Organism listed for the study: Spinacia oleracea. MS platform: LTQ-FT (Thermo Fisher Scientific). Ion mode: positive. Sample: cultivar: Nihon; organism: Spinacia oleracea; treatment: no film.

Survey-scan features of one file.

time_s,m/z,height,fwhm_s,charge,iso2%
2773,236.184,1.7e4,16,1,-
2774,541.282,2.4e4,41,-,-
2774,691.064,1.4e4,8,-,-
2774,394.893,7.1e3,22,-,-
2779,394.909,8.8e3,16,-,-
2779,502.608,7.2e3,41,-,-
2781,309.998,1.8e4,57,-,-
2783,236.184,2.1e4,45,-,-
2785,691.073,1.3e4,12,-,-
2785,614.298,1.2e4,16,-,-
2791,691.091,1.3e4,12,-,-
2791,614.305,1.3e4,14,-,-
2791,552.875,1.2e4,12,-,-
2791,789.815,1.1e4,12,-,-
2791,394.915,9.3e3,10,-,-
2791,425.292,8.6e3,16,-,-
2791,1105.729,8.1e3,14,-,-
2791,812.421,8.0e3,112,-,-
2791,460.733,7.8e3,12,-,-
2791,921.444,7.4e3,16,-,-
2793,322.275,2.0e4,12,1,-
2793,308.001,1.9e4,37,-,-
2793,1351.765,9.5e3,287,-,-
2795,381.036,8.3e3,59,-,-
2799,614.266,1.0e4,12,-,-
2801,614.295,1.0e4,8,-,-
2801,691.080,9.6e3,8,-,-
2801,789.803,8.9e3,10,-,-
2805,1352.768,8.1e3,217,-,-
2807,614.286,1.6e4,37,-,-
2807,691.061,1.6e4,47,-,-
2807,552.858,1.3e4,49,-,-
2807,789.782,1.2e4,61,-,-
2807,394.899,1.1e4,10,-,-
2807,502.596,9.6e3,22,-,-
2807,460.713,9.1e3,16,-,-
2809,660.425,9.2e3,16,1,-
2811,309.998,1.6e4,16,-,-
2813,691.046,9.1e3,12,-,-
2815,394.903,1.0e4,12,-,-
2815,460.719,9.5e3,43,-,-
2815,921.412,8.3e3,67,-,-
2817,614.275,1.2e4,20,-,-
2817,1105.686,8.8e3,63,-,-
2819,308.001,1.9e4,20,-,-
2819,552.851,1.0e4,63,-,-
2821,394.899,7.8e3,20,-,-
2823,1382.088,8.8e3,45,-,-
2827,571.474,1.9e4,146,-,-
2827,350.117,1.8e4,63,-,-
2827,835.546,9.5e3,160,-,-
2829,541.282,2.4e4,43,-,-
2829,761.518,1.6e4,334,1,-
2829,635.432,1.2e4,20,1,-
2829,541.617,8.7e3,18,-,-
2829,1104.708,7.3e3,67,-,-
2831,309.998,2.0e4,22,-,-
2831,308.001,1.9e4,14,-,-
2831,614.281,1.3e4,14,-,-
2831,617.421,1.3e4,31,-,-
2831,425.278,1.0e4,39,-,-
2831,460.715,7.4e3,18,-,-
2834,469.355,1.2e4,98,-,-
2834,381.036,7.6e3,171,-,-
2838,789.756,9.3e3,8,-,-
2840,691.044,1.4e4,14,-,-
2840,552.839,1.1e4,12,-,-
2840,1105.651,8.6e3,8,-,-
2840,1382.058,7.5e3,16,-,-
2842,614.261,1.3e4,14,-,-
2842,394.888,8.7e3,14,-,-
2842,425.262,8.1e3,12,-,-
2846,502.587,7.5e3,31,-,-
2848,541.282,2.0e4,69,-,-
2848,350.117,1.8e4,79,-,-
2848,614.282,1.2e4,12,-,-
2848,691.065,1.2e4,14,-,-
2848,552.854,9.8e3,16,-,-
2848,502.594,7.7e3,33,-,-
2852,691.076,1.2e4,8,-,-
2852,1134.750,9.2e3,423,-,-
2854,1182.160,1.0e4,109,-,-
2856,789.750,1.0e4,8,-,-
2858,691.034,1.2e4,8,-,-
2864,552.837,1.1e4,22,-,-
2864,789.761,9.8e3,22,-,-
2864,502.582,8.1e3,16,-,-
2864,425.263,7.6e3,22,-,-
2866,691.043,1.2e4,22,-,-
2866,614.260,1.2e4,28,-,-
2866,353.269,9.4e3,8,-,-
2866,394.889,9.0e3,18,-,-
2866,1105.641,7.8e3,28,-,-
2866,460.702,7.5e3,22,-,-
2870,1382.044,7.6e3,14,-,-
2874,691.013,8.3e3,6,-,-
2874,614.235,8.0e3,8,-,-
2874,552.817,7.8e3,6,-,-
2876,614.270,1.3e4,16,-,-
2876,425.270,7.2e3,47,-,-
